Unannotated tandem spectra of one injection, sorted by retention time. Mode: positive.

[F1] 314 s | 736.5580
184.072(19),
678.507(100),
736.562(22)

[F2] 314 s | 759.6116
184.073(26),
701.558(100),
759.605(17)

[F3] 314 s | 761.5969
184.074(24),
185.075(5),
219.173(7),
632.327(3),
664.471(4),
688.396(3),
702.561(13),
703.560(100),
723.540(9),
731.521(7),
761.595(33)

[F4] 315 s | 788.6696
184.073(36),
701.555(100),
730.517(8),
788.676(8)

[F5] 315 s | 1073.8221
540.471(4),
664.465(15),
723.538(100),
1073.812(69)

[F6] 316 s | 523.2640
91.052(2),
107.051(7),
115.057(2),
131.050(3),
131.083(11),
141.073(4),
144.055(2),
145.070(3),
147.082(2),
159.020(9),
159.081(36),
215.086(7),
253.121(2),
253.133(4),
523.260(100)

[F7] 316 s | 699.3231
184.070(10),
516.470(70),
601.514(32),
640.492(100),
654.434(94),
682.389(11)

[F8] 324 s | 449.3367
59.063(54),
84.085(3),
86.107(3),
149.023(6),
350.331(10),
350.349(4),
419.240(8),
431.394(12),
449.339(100)

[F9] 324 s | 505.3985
59.063(40),
505.401(100)

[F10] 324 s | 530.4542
100.113(5),
167.074(13),
207.103(5),
221.111(8),
291.306(4),
413.341(5),
431.347(100)

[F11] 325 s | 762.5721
184.073(18),
704.521(100),
762.575(36)

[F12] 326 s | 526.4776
83.092(2),
85.028(1),
85.036(2),
100.113(17),
103.042(1),
327.199(3),
509.377(6),
526.483(100)

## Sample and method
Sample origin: Homo sapiens
Run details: clinical group: scleroderma, low risk of PAH; material: plasma; method: reversed-phase LC-MS, positive mode, QTOF; treatment: rest
Dataset: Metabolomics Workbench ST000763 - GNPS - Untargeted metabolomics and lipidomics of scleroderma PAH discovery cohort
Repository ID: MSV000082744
